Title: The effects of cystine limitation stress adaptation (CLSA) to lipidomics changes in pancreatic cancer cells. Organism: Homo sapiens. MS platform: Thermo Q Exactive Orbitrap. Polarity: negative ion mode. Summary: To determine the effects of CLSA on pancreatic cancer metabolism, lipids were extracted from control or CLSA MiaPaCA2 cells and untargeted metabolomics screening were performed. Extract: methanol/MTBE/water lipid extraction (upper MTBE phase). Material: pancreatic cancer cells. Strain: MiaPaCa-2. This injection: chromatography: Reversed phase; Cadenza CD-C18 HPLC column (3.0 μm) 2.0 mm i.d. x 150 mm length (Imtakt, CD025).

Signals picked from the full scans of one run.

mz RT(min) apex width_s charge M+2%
722.5168 19.57 1.6e8 10 1 12
749.5376 19.57 3.4e7 25 - -
878.5982 19.57 5.0e6 12 1 -
790.5071 19.57 1.7e6 10 1 -
583.5148 19.57 6.7e5 10 - -
746.5824 19.60 1.2e6 10 - -
861.5563 19.65 9.7e6 13 1 14
752.5285 19.65 6.5e6 10 1 13
815.6047 19.65 2.5e6 10 - -
828.5803 19.65 2.5e6 15 1 -
698.5172 19.65 1.7e6 13 1 -
231.9320 19.65 7.3e5 18 - -
728.5273 19.68 1.4e7 12 1 11
776.5654 19.73 1.5e7 13 1 29
702.5121 19.73 9.2e6 12 1 12
672.4997 19.73 6.9e6 10 1 14
788.5861 19.77 2.9e7 10 1 12
786.5342 19.77 9.3e6 15 1 13
818.5362 19.77 6.6e5 20 - -
868.6144 19.77 6.4e5 15 - -
700.5326 19.82 1.9e6 12 1 -
826.6013 19.82 1.0e6 10 1 -
864.6208 19.82 6.4e5 7 - -
792.5574 19.85 6.7e6 16 1 16
906.6284 19.85 1.1e6 13 1 -
792.5219 19.85 9.4e5 12 1 -
760.5317 19.85 7.7e5 9 - -
582.5116 19.90 1.1e8 10 1 8
724.5323 19.90 1.1e8 13 1 12
750.5499 19.90 1.0e8 13 1 13
536.5031 19.90 1.5e6 10 1 -
754.5448 19.90 8.1e5 13 1 -
599.5015 19.90 6.7e5 9 - -
840.6175 19.96 1.3e6 8 - -
875.5713 19.96 1.0e6 12 1 -
830.5958 19.99 1.4e8 16 1 15
887.5714 19.99 8.9e6 9 1 15
699.4987 19.99 1.7e6 7 1 -
790.5443 20.01 2.1e7 9 1 -
766.5447 20.01 4.3e6 11 1 19
898.5844 20.01 1.0e6 13 - -
608.5266 20.01 8.5e5 7 - -
854.5980 20.04 8.4e6 10 1 -
881.6167 20.04 8.7e5 10 - -
770.5705 20.04 6.8e5 6 - -
698.5168 20.08 1.7e6 15 1 -
736.5315 20.08 1.2e6 11 1 -
674.5173 20.12 1.9e6 14 1 -
728.5280 20.12 8.6e5 11 1 -
804.5807 20.14 3.9e8 15 1 14
812.5487 20.14 3.8e6 10 1 16
673.4856 20.14 3.2e6 14 1 -
814.6006 20.14 2.9e6 18 1 9
849.5561 20.14 1.3e6 15 - -
803.8444 20.14 1.1e6 13 - -
805.3001 20.14 1.0e6 15 - -
719.4908 20.14 8.0e5 11 - -
872.5698 20.17 1.6e6 16 1 -
726.5456 20.17 1.0e6 17 1 -
748.5329 20.20 1.7e6 7 1 -
762.5469 20.20 1.3e6 8 1 -
761.5399 20.20 8.1e5 9 - -
745.5599 20.20 7.0e5 13 - -
856.6133 20.23 6.9e6 16 1 19
838.6042 20.23 9.3e5 10 1 -
778.5657 20.25 1.9e8 10 1 12
774.5345 20.25 4.2e6 10 1 -
846.5542 20.25 1.8e6 9 - -
647.4683 20.25 1.7e6 13 1 -
826.6005 20.25 1.0e6 9 1 -
700.5327 20.29 6.9e6 10 1 -
724.5325 20.29 5.8e6 13 1 -
764.5648 20.29 2.4e6 13 1 -
822.5697 20.29 9.7e5 13 1 -
581.5275 20.34 1.4e7 11 1 8
913.5862 20.34 8.3e6 11 1 21
776.5880 20.34 4.0e6 10 1 -
738.5475 20.34 3.1e6 13 1 9
750.5742 20.40 5.7e6 11 1 -
736.5322 20.40 4.3e6 11 1 -
734.3743 20.40 2.3e6 10 1 -
866.6340 20.40 1.7e6 14 1 -
810.5319 20.40 1.2e6 19 1 -
746.5335 20.40 7.2e5 14 - -
775.6022 20.44 1.8e7 12 1 11
934.6520 20.44 3.1e6 10 1 -
742.5425 20.48 1.3e8 16 1 12
887.5711 20.48 7.1e6 10 1 -
834.5304 20.48 9.3e5 12 1 -
833.6062 20.48 6.9e5 20 - -
766.5444 20.51 1.3e8 12 1 13
792.5586 20.51 2.7e7 10 1 12
838.5668 20.51 1.0e7 10 1 13
231.9320 20.51 1.5e6 10 - -
770.5577 20.51 9.3e5 8 - -
584.5273 20.54 5.2e6 10 1 9
840.6188 20.57 8.6e6 9 1 13
864.6181 20.57 1.5e6 15 1 -
716.5273 20.60 2.2e8 11 1 11
686.5173 20.60 1.4e6 10 1 -
726.5477 20.64 5.6e6 18 1 13
769.5587 20.64 3.4e6 22 - -
889.5864 20.64 3.3e6 11 1 -
784.5159 20.64 2.3e6 11 1 -
774.5494 20.68 1.9e7 10 1 24
690.5121 20.68 1.0e7 13 1 -
792.5821 20.68 6.1e6 10 1 -
714.5476 20.68 8.9e5 13 1 -
750.5498 20.72 4.1e7 11 1 -
738.5478 20.72 4.7e6 11 1 13
764.5647 20.72 3.3e6 11 1 -
866.6336 20.72 1.3e6 16 1 -
908.6444 20.72 1.1e6 13 1 -
853.6503 20.72 6.5e5 14 - -
844.6140 20.76 1.3e7 15 1 15
772.5997 20.76 5.6e6 11 1 -
882.6289 20.76 2.9e6 14 1 17
814.6016 20.76 2.9e6 14 1 -
838.6033 20.76 2.3e6 11 1 -
901.5863 20.76 1.6e6 11 1 -
780.5570 20.76 8.1e5 20 1 -
778.5804 20.82 1.3e7 15 1 12
856.6137 20.82 6.9e6 12 1 17
741.3236 20.82 6.5e6 10 - -
814.5646 20.82 4.5e6 15 1 14
688.5326 20.82 2.2e6 12 1 -
235.9265 20.82 6.8e5 15 - -
173.0462 20.82 6.8e5 20 - -
863.5716 20.87 4.7e7 13 1 15
742.5426 20.87 4.4e7 13 1 12
818.5957 20.87 2.1e7 18 1 13
788.5860 20.87 1.3e7 15 1 -
231.9319 20.87 3.9e6 15 - -
724.3338 20.87 2.2e6 13 - -
724.5323 20.87 1.8e6 13 1 -
585.5308 20.87 1.2e6 10 - -
810.5306 20.87 7.1e5 20 - -
931.5584 20.87 6.4e5 15 - -
837.5563 20.98 8.9e6 12 1 14
568.5324 20.98 7.7e5 12 - -
776.5630 21.02 2.2e7 10 1 -
775.5548 21.02 1.9e7 13 - -
816.6167 21.02 9.8e6 15 1 -
889.5869 21.02 6.5e6 10 1 19
820.5517 21.02 9.0e5 10 1 -
752.5655 21.04 8.5e7 12 1 12
762.5708 21.04 1.3e7 12 1 -
788.5497 21.07 1.0e8 10 1 12
840.6189 21.09 8.1e6 10 1 19
866.6344 21.09 2.2e6 10 1 18
792.5795 21.13 3.6e6 10 1 39
790.6015 21.19 8.8e7 14 1 13
762.5348 21.19 4.6e6 11 1 -
814.5645 21.19 2.1e6 11 1 16
858.5903 21.19 1.8e6 11 1 -
756.5605 21.21 8.2e6 13 1 11
882.6286 21.21 2.6e6 9 1 16
779.5839 21.21 1.8e6 13 1 -
802.5650 21.21 9.5e5 7 1 -
749.5394 21.21 9.2e5 9 - -
750.5500 21.25 4.1e7 10 1 -
768.5601 21.25 2.1e7 12 1 13
776.5649 21.25 1.1e7 12 1 -
726.5480 21.25 9.6e6 13 1 -
818.5368 21.25 6.3e5 10 1 -
764.5864 21.30 9.7e7 11 1 13
780.5575 21.30 7.4e5 8 1 -
832.5729 21.34 1.5e6 11 1 -
856.6132 21.34 6.8e5 11 1 -
700.5326 21.38 5.2e7 11 1 -
768.5222 21.38 1.2e6 13 1 -
730.5426 21.44 2.4e7 11 1 10
824.5850 21.44 7.1e5 11 1 -
798.5315 21.44 7.0e5 11 - -
728.5636 21.49 1.4e7 14 1 8
778.5806 21.52 2.5e7 12 1 14
674.5173 21.52 3.7e6 15 1 -
740.5635 21.52 1.4e6 12 1 -
820.5520 21.52 7.5e5 15 1 -
752.5655 21.58 4.6e7 15 1 12
858.6293 21.58 2.1e7 13 1 16
828.5806 21.58 6.8e5 13 1 -
794.5753 21.63 2.0e7 11 1 15
231.9319 21.63 1.2e6 13 - -
702.5482 21.68 6.3e7 17 1 11
770.5368 21.68 1.4e6 17 1 10
1176.7660 21.71 6.4e5 23 1 32
610.5445 21.75 1.3e7 12 1 9
768.5599 21.75 4.3e6 12 1 -
778.6044 21.75 1.7e6 8 1 -
676.5330 21.80 5.8e6 12 1 12
884.6438 21.80 9.9e5 16 1 -
832.6116 21.85 9.3e7 14 1 15
829.6488 21.85 3.0e6 12 1 12
900.6005 21.85 2.3e6 14 1 14
820.5912 21.85 2.2e6 9 1 17
802.5655 21.85 1.0e6 19 1 -
868.6498 21.88 3.1e6 13 1 18
766.5807 21.88 2.0e6 13 1 -
842.6347 21.88 1.7e6 13 1 14
714.5483 21.88 7.6e5 13 - -
832.6941 21.88 6.2e5 8 - -
145.0516 21.90 1.7e6 161 - -
806.5964 21.97 4.6e7 14 1 13
1014.7160 21.97 1.6e6 20 1 24
729.5675 21.97 1.5e6 23 - -
770.5760 22.02 2.2e7 14 1 14
855.6662 22.02 9.3e6 27 1 16
752.5657 22.02 3.8e6 15 1 -
778.5799 22.02 3.1e6 11 1 -
874.5852 22.02 1.3e6 14 1 -
838.5648 22.02 7.0e5 11 1 -
754.5809 22.08 3.2e6 15 - -
804.6197 22.08 1.9e6 20 1 -
774.5706 22.08 1.2e6 13 1 -
717.5672 22.08 6.2e5 17 - -
1261.8188 22.13 4.0e6 16 1 32
762.4076 22.13 3.6e6 13 1 -
794.5755 22.13 1.6e6 13 1 -
782.5754 22.13 8.3e5 13 1 -
609.5605 22.19 2.4e7 15 1 10
626.5506 22.19 2.1e6 13 1 -
826.6458 22.19 7.9e5 13 1 -
803.6334 22.24 2.3e6 14 - -
829.6479 22.24 1.8e6 14 1 -
231.9320 22.24 1.8e6 12 - -
778.6064 22.24 1.7e6 14 - -
796.5915 22.24 1.4e6 21 1 13
714.5481 22.24 1.3e6 18 1 -
235.9264 22.24 1.2e6 12 - -
249.9783 22.24 8.5e5 12 - -
744.6278 22.29 1.4e6 14 1 -
744.6140 22.29 9.3e5 14 - -
744.5582 22.33 2.2e8 14 1 12
812.5469 22.33 3.9e6 18 1 16
853.6667 22.33 9.5e5 28 1 -
754.5811 22.37 7.1e6 12 1 14
780.5960 22.37 7.1e6 14 1 17
842.5987 22.37 4.7e6 15 1 17
891.6028 22.37 2.2e6 12 1 19
872.6450 22.37 9.7e5 18 1 19
612.5601 22.37 9.1e5 9 - -
802.5800 22.37 8.8e5 12 - -
1164.7668 22.37 7.5e5 12 1 -
718.5432 22.43 9.5e6 12 1 11
778.5803 22.43 7.5e6 12 1 -
820.6110 22.43 6.7e5 18 1 91
852.6639 22.48 1.6e6 24 - -
769.3570 22.54 9.0e6 10 1 -
716.5639 22.54 3.3e6 17 1 -
145.0516 22.54 1.9e6 262 - -
800.6310 22.54 1.8e6 13 1 13
846.6297 22.54 1.6e6 23 1 30
173.0463 22.54 1.5e6 20 1 -
665.5388 22.54 1.2e6 13 1 -
1235.8049 22.54 1.1e6 13 1 -
1002.7165 22.59 2.4e6 13 1 -
752.3673 22.59 1.4e6 13 - -
804.5967 22.59 1.2e6 17 1 -
752.5657 22.59 6.3e5 17 - -
639.5235 22.65 2.4e6 17 1 -
816.6178 22.65 1.9e6 17 1 -
726.6295 22.65 7.5e5 13 - -
624.5603 22.65 6.1e5 13 - -
780.5968 22.70 2.0e7 13 1 15
843.6669 22.70 6.5e6 17 1 -
816.5806 22.70 3.2e6 20 1 13
848.5861 22.70 1.0e6 13 1 -
784.5915 22.81 2.2e6 13 1 13
868.6503 22.81 8.8e5 13 1 -
754.5816 22.87 1.4e6 16 1 -
872.6898 22.87 1.2e6 16 1 -
806.6128 22.87 1.0e6 16 1 -
790.6019 22.87 6.8e5 16 1 -
818.6328 22.92 7.1e6 23 1 12
778.5815 22.92 2.5e6 13 1 -
822.6067 22.92 8.2e5 13 1 -
796.5914 22.98 1.2e6 16 1 -
844.6493 22.98 7.6e5 16 1 16
840.6643 23.03 2.3e6 13 1 17
756.5972 23.03 2.1e6 17 1 -
1219.8111 23.03 1.3e6 17 1 -
758.5754 23.09 1.8e6 20 1 15
860.6066 23.09 9.0e5 13 1 -
817.6492 23.09 6.6e5 17 - -
792.6178 23.14 1.5e7 13 1 13
728.5640 23.14 8.0e6 20 1 -
231.9321 23.14 1.9e6 30 - -
235.9265 23.14 1.1e6 43 - -
249.9784 23.14 9.0e5 43 - -
1178.7824 23.20 1.1e7 13 1 28
664.5911 23.20 3.2e6 13 1 -
681.5833 23.20 7.5e5 10 1 -
1246.7702 23.20 7.5e5 13 1 -
690.6086 23.25 9.7e6 23 1 12
886.6605 23.25 1.8e6 20 1 15
780.5968 23.25 1.7e6 13 1 28
707.5987 23.25 1.3e6 23 1 -
730.5794 23.37 1.6e7 20 1 13
860.6452 23.37 1.9e6 26 1 17
702.5486 23.37 1.7e6 13 1 -
798.5683 23.37 1.0e6 20 1 -
1016.7316 23.48 2.9e7 12 1 22
1084.7199 23.48 2.1e6 12 1 -
848.6246 23.48 1.9e6 12 1 -
756.5971 23.48 1.6e6 18 1 30
970.7177 23.48 9.8e5 12 1 -
797.6531 23.57 1.1e6 12 1 -
857.6820 23.61 8.3e7 12 1 15
638.5756 23.61 4.5e6 12 1 11
704.5641 23.61 4.1e6 12 1 13
925.6680 23.61 3.0e6 16 1 20
664.5911 23.61 2.5e6 9 1 -
1152.7674 23.61 1.5e6 12 1 25
798.6070 23.64 7.6e6 16 1 14
883.6977 23.68 1.0e6 19 1 14
822.6069 23.79 1.4e6 13 1 -
824.6217 23.79 1.1e6 19 1 16
782.6125 23.79 9.7e5 16 - -
834.6276 23.79 8.0e5 20 1 15
790.4387 23.85 2.1e6 17 1 -
317.1247 23.85 7.9e5 310 - -
854.6796 23.90 4.0e7 13 1 17
990.7167 23.90 6.2e6 13 1 19
922.6651 23.90 2.6e6 17 1 15
871.6693 23.90 2.1e6 13 1 -
710.6346 23.90 1.1e6 13 - -
772.5919 23.96 4.3e6 20 1 12
831.6645 24.01 1.2e7 17 1 15
870.6295 24.01 2.7e6 17 1 17
678.6089 24.07 4.9e6 13 1 11
808.6280 24.07 1.5e6 13 1 14
695.5990 24.07 8.5e5 13 - -
899.6534 24.07 7.9e5 17 1 -
637.5919 24.12 7.8e6 13 1 10
1263.8352 24.12 4.1e6 13 1 24
654.5819 24.12 1.2e6 13 1 -
782.6129 24.12 9.7e5 13 1 -
922.6997 24.12 6.4e5 13 1 -
744.5946 24.18 8.4e5 20 1 48
231.9321 24.23 2.3e6 23 - -
640.5914 24.23 7.5e5 13 1 -
828.6618 24.29 1.6e7 13 1 15
797.3881 24.29 5.9e6 13 1 10
859.6978 24.29 2.7e6 13 1 15
1030.7470 24.29 1.8e6 13 1 -
896.6489 24.29 1.5e6 13 1 14
676.6296 24.29 1.4e6 17 1 11
780.3982 24.29 1.3e6 13 1 -
832.6266 24.29 6.6e5 13 1 -
844.6147 24.34 4.4e6 16 1 15
641.5390 24.34 2.0e6 10 1 -
248.9608 24.40 6.2e5 64 - -
871.6981 24.45 2.7e6 13 - -
652.5916 24.45 1.3e6 13 1 -
812.6228 24.45 1.2e6 13 1 -
231.9322 24.50 1.4e6 13 - -
896.6821 24.50 6.5e5 13 1 -
834.6434 24.56 6.4e5 13 1 -
806.6127 24.61 6.5e5 13 1 -
846.6656 24.67 1.1e6 29 1 17
1004.7323 24.73 2.0e6 12 1 20
868.6955 24.73 2.0e6 12 1 16
756.5973 24.82 8.5e5 19 1 -
1206.8130 24.82 7.6e5 12 1 32
845.6824 24.88 4.1e6 13 1 14
914.6926 24.88 1.6e6 13 1 15
820.6470 24.88 1.1e6 16 1 -
692.6242 24.93 7.9e7 16 1 12
709.6143 24.93 3.5e6 16 1 12
646.6132 24.93 1.0e6 12 1 -
874.7050 24.93 9.2e5 16 1 -
792.6770 24.93 8.6e5 16 1 -
760.6137 24.99 3.5e6 16 1 11
682.5961 24.99 1.1e6 16 - -
888.6761 24.99 1.1e6 16 1 21
758.6127 25.03 2.9e6 19 1 -
718.6396 25.03 1.8e6 19 1 17
1221.8265 25.08 1.1e6 12 1 -
876.6552 25.08 6.1e5 12 - -
842.6799 25.14 4.2e6 13 1 15
1044.7622 25.14 2.5e6 13 1 -
1180.7980 25.19 7.9e6 16 1 29
1248.7858 25.19 8.7e5 13 1 -
826.6379 25.25 8.3e6 12 1 17
666.6068 25.30 2.1e7 16 1 11
885.7131 25.30 3.5e6 12 1 14
683.5990 25.34 1.9e6 16 1 12
850.6401 25.34 1.7e6 16 1 -
734.5957 25.34 1.2e6 16 1 -
852.6549 25.34 1.1e6 16 1 18
876.6552 25.34 7.5e5 12 1 -
1018.7474 25.45 2.6e7 13 1 23
1086.7360 25.45 2.5e6 13 1 -
818.4696 25.45 1.7e6 13 - -
882.7103 25.51 5.4e6 13 1 17
694.6396 25.51 2.4e6 13 1 -
800.6228 25.56 6.6e6 12 1 13
859.6978 25.62 4.5e7 12 1 16
927.6842 25.62 2.4e6 16 1 17
